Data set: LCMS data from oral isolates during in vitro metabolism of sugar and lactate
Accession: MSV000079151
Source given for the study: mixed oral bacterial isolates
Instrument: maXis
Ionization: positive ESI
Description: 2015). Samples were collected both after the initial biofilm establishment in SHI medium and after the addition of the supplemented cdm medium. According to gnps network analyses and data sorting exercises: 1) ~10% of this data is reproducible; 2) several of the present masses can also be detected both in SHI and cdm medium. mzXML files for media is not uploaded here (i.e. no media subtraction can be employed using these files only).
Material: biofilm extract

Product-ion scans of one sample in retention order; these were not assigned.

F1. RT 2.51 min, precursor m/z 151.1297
90.9769|113
94.0647|77
104.0122|90
106.0621|75
107.0729|74
110.0109|136
115.0480|68
115.9592|71
120.0802|75
121.0284|71
121.0831|62
121.1291|38
132.0024|153
133.0051|74
134.0956|376
134.9383|74
135.1043|999
136.1097|162
149.1167|61
151.1271|434

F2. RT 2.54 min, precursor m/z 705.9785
301.8418|75
365.1287|68
367.9941|61
372.9817|98
401.8628|74
422.7947|58
435.9667|61
514.2393|88
554.9512|74
560.1392|61
573.9572|60
582.0253|63
602.0149|108
604.8594|68
611.0227|93
622.0425|74
644.0114|999
645.0164|191
646.0187|63
646.0609|68
646.8958|60
705.9770|92

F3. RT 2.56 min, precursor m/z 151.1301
92.8966|34
93.0770|50
94.0627|56
95.0749|49
106.0621|38
107.0700|53
108.0740|55
109.0383|44
110.0141|43
110.9723|58
117.0655|39
120.0782|206
122.0955|53
128.9846|46
132.0037|154
134.0956|276
135.1032|999
136.1079|128
139.9986|52
146.9940|55
148.1122|54
151.1303|301

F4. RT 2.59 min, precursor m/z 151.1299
95.0905|34
100.9578|60
106.0641|55
107.0709|53
110.0047|60
117.9306|32
118.0625|60
118.9204|46
120.0797|36
121.0612|55
121.0875|51
132.0014|161
132.0792|39
134.0957|427
135.0046|67
135.1040|999
136.1082|119
136.1680|30
137.1102|45
138.0813|48
149.1142|45
151.1315|224

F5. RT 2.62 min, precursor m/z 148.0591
103.0503|100
106.9988|77
108.9884|85
110.9754|98
118.0625|111
120.0757|70
122.0223|100
124.0148|270
127.0032|39
130.9722|90
130.9996|75
132.0003|164
132.0775|105
134.0972|332
135.1037|999

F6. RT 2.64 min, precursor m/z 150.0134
105.0316|56
105.0683|44
108.9033|40
110.0360|82
110.9754|65
111.0131|80
112.9761|40
114.0979|51
120.0816|73
122.0967|63
123.0953|75
128.0209|68
128.9824|49
129.0208|37
131.9978|55
134.0965|238
135.1035|999
136.1070|68
143.0338|58
146.9929|59
148.0372|69
148.1098|37

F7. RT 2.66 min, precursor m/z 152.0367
103.0483|67
104.0670|73
110.9796|86
115.9592|47
118.0635|95
118.9182|75
119.0723|91
120.0848|75
128.0347|108
130.0060|56
132.0027|70
132.9521|92
134.0959|347
134.9422|76
135.1027|999
136.1081|183
137.1142|95
144.0018|60
150.1272|869
152.0375|85

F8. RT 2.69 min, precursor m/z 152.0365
105.9965|49
106.0661|38
108.9884|45
110.0109|45
110.9729|44
119.0745|50
120.0825|45
122.0964|52
124.0132|51
128.9851|36
130.9881|30
132.0014|29
134.0944|91
135.1032|368
135.1503|32
136.1100|132
148.1122|48
150.0135|46
150.1271|999

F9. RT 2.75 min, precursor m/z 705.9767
310.0045|111
399.2220|175
404.9767|134
410.9865|141
414.8810|118
425.9681|136
429.3182|118
430.8329|136
555.9034|108
596.5770|131
597.0729|141
597.9973|141
599.7993|111
602.0085|242
611.0966|127
643.8977|138
644.0131|999
644.0666|131
645.0173|265
646.0109|127
689.9993|122
705.9756|258

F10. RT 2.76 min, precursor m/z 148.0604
94.0589|122
96.0867|124
106.0068|131
107.0709|94
110.9754|87
115.0606|119
120.0778|145
122.0904|131
124.0177|232
128.9462|75
129.9742|129
132.0027|248
134.0964|433
135.1031|999
146.0654|145

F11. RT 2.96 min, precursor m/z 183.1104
97.9711|117
99.0591|86
99.9724|90
101.9485|165
123.9512|125
127.1229|273
128.9891|109
129.0434|80
136.0517|109
136.0751|93
137.0123|86
141.9583|179
143.9603|90
153.0231|82
153.9601|80
155.1182|999
158.9687|99
161.9688|80
164.9713|85
172.0602|82
181.0346|107
183.1121|166

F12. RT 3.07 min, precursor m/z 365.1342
152.0571|128
194.0883|145
252.0596|112
271.0527|166
284.8513|128
297.9919|152
298.1112|121
301.1022|114
305.0868|171
306.0574|133
313.2542|130
317.0918|142
319.0398|123
323.2297|159
323.9572|145
333.2504|119
341.1037|197
345.0664|150
354.3932|126
363.0572|121
363.2638|142
365.1354|999

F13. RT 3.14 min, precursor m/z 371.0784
105.0683|146
159.0091|798
177.0229|999
195.0299|278
200.0249|162
205.0134|608
211.1459|160
212.9469|140
214.0257|151
223.0278|619
223.1290|157
228.9185|166
232.0370|160
241.0332|227
288.0392|205
295.7458|142
306.0435|142
325.0774|227
329.9883|170
331.0741|197
353.0672|632
371.0797|435

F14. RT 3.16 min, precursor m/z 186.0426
103.0098|502
103.0548|681
105.0708|435
106.0733|270
112.0161|548
113.0162|144
118.9399|219
121.0230|325
130.0289|382
134.0950|201
141.0445|270
145.0185|157
148.9611|168
152.9640|148
159.0108|999
161.0185|150
161.0733|175
163.0366|150
164.0735|168
177.0212|950
178.0254|241
179.0557|146

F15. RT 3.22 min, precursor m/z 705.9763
262.9651|114
352.8364|119
373.9739|112
381.9754|140
382.9445|151
405.4854|146
445.5468|130
456.3489|146
578.5782|119
587.4344|130
595.1193|133
602.0270|210
603.0350|142
612.5043|110
615.1422|130
617.2864|149
618.2410|110
618.8400|117
644.0095|999
645.0093|251
646.0159|151
705.9796|274

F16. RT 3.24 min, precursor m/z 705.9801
113.0162|105
210.9881|134
332.0960|107
357.0281|103
384.8942|76
412.9251|81
425.0647|83
482.9356|98
559.0467|101
568.4738|85
572.0811|96
600.9595|92
602.0334|76
603.0056|98
615.3988|80
622.0311|80
637.9821|101
644.0061|999
645.0152|322
646.0045|92
646.0203|83
648.9472|78

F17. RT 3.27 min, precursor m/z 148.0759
91.0547|105
102.0425|64
103.0543|107
104.0548|88
106.0032|219
120.0785|322
123.9623|105
124.0122|84
129.1089|162
132.0060|92
134.0953|455
135.1037|999

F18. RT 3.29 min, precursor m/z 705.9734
233.1263|107
321.3726|112
394.3538|117
455.0065|140
458.9717|97
492.0934|155
503.4068|138
529.4464|109
537.9983|126
539.9990|124
554.8386|162
558.0028|121
564.0224|124
568.3981|100
576.8610|114
594.9059|97
622.0176|155
622.1318|102
644.0074|999
645.0124|290
691.3748|124
705.9756|181

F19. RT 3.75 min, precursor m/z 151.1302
72.9109|37
94.0550|72
95.0710|58
106.0026|37
107.0708|54
111.0634|57
116.9944|66
120.0806|73
122.0969|29
131.0724|69
131.9968|50
133.0898|45
134.0952|114
135.1031|999
136.1075|210
136.8190|48
137.1101|64
137.1264|45
139.0277|89
146.0269|61
148.1104|77
151.1299|261

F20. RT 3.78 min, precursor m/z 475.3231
131.0519|61
139.1286|79
233.1141|73
253.9587|57
267.1125|104
301.0819|61
329.0782|57
331.0451|61
348.0675|59
364.0760|77
365.1819|57
385.0661|59
403.0285|57
413.2286|58
415.1160|80
442.1129|64
451.8577|79
452.5488|77
452.9286|69
453.0566|61
453.5515|61
475.3228|999

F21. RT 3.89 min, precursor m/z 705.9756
135.0023|102
266.0303|139
366.9030|105
394.8875|145
441.1385|90
452.4333|119
460.0083|94
519.9869|115
558.4542|115
569.9983|105
602.0287|115
619.1223|113
640.6595|121
644.0099|999
645.0108|113
646.0273|167
648.4761|88
651.0176|94
663.4105|105
663.8821|121
675.9408|102
705.9832|159

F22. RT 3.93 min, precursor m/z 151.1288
100.9538|53
106.0641|154
108.0802|88
110.9733|62
120.0786|265
121.0853|108
122.0904|48
132.0072|116
132.9957|56
134.0954|230
135.1038|999
136.1067|232
136.9447|46
137.1101|42
142.8386|49
149.1118|82
151.1302|251

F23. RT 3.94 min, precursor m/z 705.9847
272.9762|109
384.9138|89
408.9312|85
412.8606|92
427.3863|80
432.2755|100
452.9244|90
479.8704|83
503.8489|82
515.5986|76
550.4361|105
579.9529|85
603.0302|133
612.2581|77
613.0270|72
622.0345|75
632.4197|73
633.0455|103
643.8370|70
644.0106|999
645.0215|204
705.9814|229

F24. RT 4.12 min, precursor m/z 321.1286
119.9600|98
136.0588|89
153.0157|111
162.0929|95
175.9138|95
181.0533|59
193.0527|92
211.0807|83
223.8698|80
228.1363|78
247.0948|66
253.0745|87
253.8920|58
255.0890|59
262.0365|114
272.1285|92
275.0682|119
275.1210|97
280.0250|59
285.8599|75
301.2160|58
321.1293|999

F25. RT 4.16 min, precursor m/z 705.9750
176.0168|103
253.9586|105
265.0185|155
285.1940|118
300.9676|114
311.1970|107
313.9943|107
369.9283|109
438.8257|103
440.8458|133
482.9795|127
483.0713|144
496.9749|129
523.8833|116
527.0403|122
546.1301|109
555.7577|151
567.2646|109
592.0791|125
644.0090|999
645.0052|367
647.0070|122

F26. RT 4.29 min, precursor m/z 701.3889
302.8696|73
332.9381|76
337.9646|82
358.1611|68
365.1364|76
400.1292|82
411.9432|88
420.9267|88
434.2643|91
486.5072|104
491.0168|113
525.4790|85
567.9523|76
615.4386|85
622.0307|80
625.0492|107
639.9696|77
644.0080|999
644.2866|74
645.0123|95
665.9555|74
701.3900|308

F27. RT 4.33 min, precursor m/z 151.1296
107.0853|21
110.0089|40
110.9796|33
111.0090|38
116.9300|46
117.0677|33
120.0808|133
124.0133|39
128.0213|28
129.0592|39
132.0039|43
132.0815|48
134.0961|215
134.1274|44
134.9145|26
135.1034|999
136.1054|126
146.9954|33
148.1123|38
151.1306|180

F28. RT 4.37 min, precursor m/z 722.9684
164.9177|123
300.8813|163
331.8713|116
352.9374|123
399.9301|134
421.2166|118
442.9084|109
455.9537|127
457.9916|161
471.9903|109
478.0194|127
534.0633|136
564.0413|109
579.5649|152
598.0507|156
600.0235|129
606.0446|134
626.9763|127
644.0161|999
644.0693|112
644.9990|112
693.8837|145

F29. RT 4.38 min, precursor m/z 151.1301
94.0781|45
107.0739|46
114.9839|49
116.9966|41
117.0698|46
119.0701|37
120.0779|90
122.0989|44
128.9845|43
131.9076|31
132.0004|107
132.0791|33
133.9659|31
134.0959|237
135.1041|999
135.1283|54
136.1072|228
148.1121|28
149.0170|43
149.0340|44
149.1214|49
151.1295|171

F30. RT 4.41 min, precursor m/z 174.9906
101.9492|613
113.0120|573
116.9901|425
119.0137|504
126.0540|445
128.9461|415
132.0031|999
133.0084|524
134.0075|554
134.9999|465
136.9331|455
137.0146|435
139.0840|534
141.9575|504
146.9519|445
147.0798|455
150.0099|524
151.9417|524
156.1747|534
158.9762|762
160.0143|732
165.0250|613

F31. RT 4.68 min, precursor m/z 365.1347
128.9868|146
158.0041|150
170.0585|146
180.9596|143
182.9058|127
186.9600|160
189.9764|132
206.9977|132
242.9050|127
242.9298|143
244.9254|143
248.9221|130
274.8175|148
282.8898|123
297.0273|160
299.9856|134
302.9077|127
305.2398|148
319.1324|134
320.2639|130
359.2436|185
365.1333|999

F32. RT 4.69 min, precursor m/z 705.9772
318.1660|97
319.2213|104
352.0070|119
361.9867|89
366.1486|91
381.4000|89
434.9571|89
453.8313|145
457.3146|150
486.9416|87
498.2403|102
507.4515|113
573.6199|87
598.4596|113
602.0278|111
604.9182|104
622.0524|89
637.0779|106
640.7855|104
644.0095|999
645.0128|104
703.0039|87

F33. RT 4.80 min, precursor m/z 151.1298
94.0649|51
98.9621|53
104.0142|42
104.0609|34
105.0010|55
106.0477|39
107.0708|46
115.0544|33
115.9592|43
119.0788|37
120.0814|130
132.0792|30
134.0974|451
134.9398|41
135.1039|999
135.1318|34
136.1093|42
151.1308|292

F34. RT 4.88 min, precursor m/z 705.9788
343.8587|138
354.1274|107
370.9474|107
380.1573|94
389.0168|98
427.9214|115
430.8660|111
431.0229|109
442.3307|117
464.9002|130
482.1315|119
531.9360|92
541.1512|117
602.0630|115
620.7576|140
639.9797|109
644.0059|999
644.1805|117
645.0158|423
646.0181|132
674.8392|105
705.9802|159

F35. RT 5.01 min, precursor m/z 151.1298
107.0668|37
116.0492|32
117.0569|32
118.9682|43
119.0724|30
120.0791|103
122.0926|29
123.0997|32
127.9875|37
128.9891|41
129.0298|36
132.0023|43
133.0853|76
134.0954|376
135.0112|30
135.1038|999
135.9683|34
136.0681|36
136.1074|135
137.1068|37
149.1143|44
151.1289|264

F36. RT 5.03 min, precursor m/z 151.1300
104.0487|56
106.0630|65
107.0711|144
110.9733|141
116.9277|85
119.0745|56
120.1083|77
121.0819|79
128.0257|66
129.0185|53
130.0173|65
130.0718|55
132.0060|75
133.0898|72
134.0957|543
135.1036|999
135.1309|41
136.1072|269
136.8609|44
143.0530|76
151.1303|229

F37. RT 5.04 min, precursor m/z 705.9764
219.9800|99
339.9799|104
420.9062|108
430.2216|99
447.9234|95
451.9592|134
459.3000|162
469.8825|102
474.4102|95
475.0346|94
480.9042|94
493.8343|86
494.9224|85
539.9942|168
589.8777|90
600.8963|127
616.1941|101
643.3193|111
644.0073|999
644.1904|104
645.0140|244
665.2416|90

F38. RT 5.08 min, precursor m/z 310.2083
109.1007|54
121.0634|63
139.9704|58
194.0718|68
195.9701|82
206.9262|56
209.1192|72
219.9506|68
223.0102|56
232.9382|68
246.0792|65
249.1766|73
250.1767|999
251.1787|115
254.0286|76
255.9162|83
260.9360|86
268.1055|63
269.0775|55
273.0915|72
289.9393|87
310.2063|149

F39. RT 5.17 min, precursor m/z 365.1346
130.9337|125
149.0195|108
181.9435|177
193.9471|144
197.0470|146
224.9402|179
261.9499|130
263.9990|160
264.0960|134
264.9247|113
271.9580|108
277.0756|118
277.9376|158
293.1199|127
321.1658|120
322.0759|127
341.2362|120
347.1178|125
348.9780|120
360.1338|122
360.2584|115
365.1373|999

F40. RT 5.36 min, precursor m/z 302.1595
97.0646|58
112.9845|70
116.0526|184
155.0585|56
156.9726|54
161.1340|69
172.1096|131
193.1607|55
206.0968|60
212.0882|63
212.1520|74
235.1606|64
239.2280|51
257.1371|55
257.1881|80
261.1803|55
263.7371|55
266.9921|53
268.7902|66
284.9455|70
300.1983|57
302.1595|999

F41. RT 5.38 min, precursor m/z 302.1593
116.0521|121
137.0916|79
140.9138|59
159.0967|67
172.1132|72
180.9971|72
202.1275|63
204.0874|53
217.1585|64
229.0720|59
241.1063|58
249.1797|60
250.1609|65
251.9425|74
260.1586|68
263.0685|55
267.9751|80
280.9384|67
300.1018|78
300.2513|73
300.2811|58
302.1597|999

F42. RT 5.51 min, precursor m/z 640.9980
312.8777|483
335.9118|595
345.1888|696
367.8913|741
382.1702|584
434.4014|932
444.4430|999
465.4285|617
484.3542|640
499.0006|606
505.1009|595
513.2187|505
520.9498|584
545.9027|606
557.9044|752
566.0807|662
575.0369|752
580.9219|561
588.0719|696
613.2488|494
626.3090|573
641.0076|505

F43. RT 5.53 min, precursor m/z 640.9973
201.0030|828
285.1304|928
300.9609|700
301.1163|785
336.4080|971
427.0821|771
427.8516|971
456.0261|757
486.6739|757
487.2273|628
516.2227|928
520.9133|899
566.6868|999
567.0469|700
578.3057|771
582.1840|871
595.4548|657
600.8576|642
601.9948|657
602.0461|971
602.0827|742
608.9340|799

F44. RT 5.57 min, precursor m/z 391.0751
165.9796|277
166.9856|239
183.1024|160
184.9356|160
193.0142|155
206.9835|164
248.0631|490
249.0754|253
251.0620|160
255.0772|235
256.0723|160
267.0761|190
271.0660|331
284.0493|178
290.9195|155
339.9874|162
350.0905|155
360.0122|164
360.2472|174
362.0615|178
385.8244|199
391.0752|999

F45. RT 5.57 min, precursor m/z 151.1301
104.0528|46
105.0704|41
106.0621|34
108.0844|35
110.9725|41
117.0742|23
119.0692|41
120.0768|71
122.0201|17
122.0957|54
125.9893|39
132.0090|50
134.0962|290
135.0741|36
135.1030|999
136.1056|107
136.9425|39
149.0171|42
149.0584|28
151.1307|235

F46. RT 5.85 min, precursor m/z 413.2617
139.9987|136
166.9839|215
236.8973|155
240.0506|146
249.0700|146
255.0764|185
259.0587|149
260.0655|144
262.0616|151
278.0840|172
315.0817|157
316.0539|140
334.0867|140
362.0702|138
368.0095|170
373.1080|159
378.1036|164
391.0756|999
392.0831|375
393.0469|174
400.0774|448
401.0887|237

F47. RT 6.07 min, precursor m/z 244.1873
93.0675|79
111.0824|76
131.0883|93
142.1332|89
147.1185|71
153.0749|75
163.1464|106
173.1306|160
180.1725|76
180.1949|70
181.1579|71
186.0442|97
191.9788|72
198.9710|77
204.9585|101
208.1675|355
210.1509|81
219.9861|88
220.0658|76
221.0797|83
226.1797|999
227.1819|178

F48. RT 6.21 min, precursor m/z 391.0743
101.9784|584
149.1363|584
160.1252|595
178.0507|595
184.1246|701
256.9682|786
271.0367|563
276.0498|723
278.0805|744
284.9592|595
289.9937|584
297.9854|574
313.9525|659
329.0569|648
341.1924|627
342.2298|617
347.0031|861
349.0021|744
358.0071|617
360.0108|999
366.8996|648
377.9916|584

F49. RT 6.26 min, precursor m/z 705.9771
196.0900|140
244.1257|133
265.9721|118
349.9715|143
384.7424|123
393.9709|138
438.9679|130
540.7350|153
576.4504|165
582.0306|215
592.2493|188
603.4609|130
609.0226|128
643.8785|120
644.0110|999
645.0208|366
665.2012|143
678.4999|148
687.6962|188
688.9964|128
703.7698|120
704.4036|133

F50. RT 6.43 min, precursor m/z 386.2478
111.0866|153
135.1140|153
147.1167|222
201.0002|148
210.0643|189
215.1863|146
219.9418|143
240.9859|182
255.0511|143
270.8761|146
280.0852|146
321.0161|210
323.2415|198
342.0272|167
349.1120|196
350.2306|999
351.2296|225
353.1022|148
360.2510|177
368.2387|378
370.2580|175
375.4305|155

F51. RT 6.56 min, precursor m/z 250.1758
98.9731|97
110.9755|84
135.1089|94
151.9027|78
153.9528|123
156.0341|111
166.9363|84
176.9371|80
180.9652|130
181.9920|85
185.9575|82
192.9314|75
199.9745|75
202.9840|89
205.0098|84
211.1244|80
216.1039|128
223.9505|104
225.9953|84
227.9713|87
245.1063|78
250.1750|999

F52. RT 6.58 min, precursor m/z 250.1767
109.0612|58
115.9593|117
131.0020|114
165.9751|117
166.8609|84
168.9420|106
170.0094|201
178.9042|119
185.0927|84
196.9633|73
209.1165|89
210.1134|76
214.9267|108
225.1643|50
230.9196|61
232.9381|114
235.0967|108
248.0314|50
250.1770|999

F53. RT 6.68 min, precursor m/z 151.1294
91.0605|27
92.0527|18
93.0675|18
94.0705|20
104.0488|21
107.0738|20
108.0865|23
110.9734|15
117.0699|23
120.0798|68
121.0889|15
122.0597|22
122.0937|38
130.0220|20
133.0922|18
133.8302|17
134.0959|267
135.1038|999
136.1066|168
143.0099|20
148.1075|19
151.1310|196

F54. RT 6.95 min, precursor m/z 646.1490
164.0347|56
165.0405|46
181.0749|54
242.1428|47
252.0974|48
269.1284|139
271.1073|74
287.1367|149
301.1475|49
332.1472|46
357.6983|51
369.9402|48
410.4140|52
467.6552|52
474.1626|75
478.8773|46
504.1576|47
523.9203|47
581.1859|47
643.2368|46
644.0090|999
644.3729|52

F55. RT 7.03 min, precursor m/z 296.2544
96.9295|63
137.0240|56
147.1185|62
158.9277|121
180.9517|79
181.0186|70
202.9773|70
203.9226|85
229.1506|59
239.2311|71
241.1311|61
241.1960|58
242.1334|48
251.1535|53
257.2476|92
262.1269|51
271.0693|61
275.2665|76
281.2121|67
283.0507|64
286.1496|61
296.2546|999

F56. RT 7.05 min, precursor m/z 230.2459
88.9702|17
105.0316|19
117.9350|23
128.9846|20
134.1043|21
148.1026|19
158.9562|21
161.9612|17
166.9070|17
188.9163|20
189.9216|17
190.9460|17
191.0203|21
191.0588|17
192.0697|24
193.1303|21
201.1187|19
209.9576|20
212.2390|118
214.9907|17
219.1191|29
230.2467|999

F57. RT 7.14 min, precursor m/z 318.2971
102.0916|448
135.0116|101
143.0124|127
147.1185|125
150.0636|105
156.1358|121
184.0327|114
188.9738|103
193.9249|110
201.0876|114
209.0933|156
212.2361|257
220.9109|149
242.9578|116
251.0745|119
256.2611|384
286.2135|116
300.2872|132
313.1980|101
316.1565|108
316.2853|116
318.2994|999

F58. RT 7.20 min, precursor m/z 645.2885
251.1061|133
253.0978|141
286.1260|129
297.1243|257
298.1295|154
313.1100|156
354.9932|135
460.0811|148
462.2028|215
463.2157|143
464.2231|169
465.2115|137
494.2270|306
506.4973|150
521.2132|268
522.2257|158
581.2380|999
582.2367|398
583.2529|160
613.2575|451
614.2755|348
642.3182|171

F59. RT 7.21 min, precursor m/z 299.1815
98.9839|62
103.0766|94
105.9392|55
144.9132|58
184.9409|54
185.9410|72
199.0243|57
211.9405|73
212.9616|60
222.9537|62
239.9303|54
240.9920|66
243.0199|82
250.8728|61
257.2494|221
259.2541|62
261.9658|53
269.0056|74
275.2664|53
295.9720|56
297.1852|57
299.1830|999

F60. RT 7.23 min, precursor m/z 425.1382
101.0559|118
135.0023|87
193.8972|120
205.8711|91
241.9290|112
280.1451|93
289.1062|100
291.1232|83
308.1502|93
311.1445|106
313.2058|75
329.8586|112
339.0559|110
359.0394|120
359.2107|124
364.9615|85
384.9140|106
391.2103|89
391.2694|106
409.2132|106
414.1072|83
425.1345|999
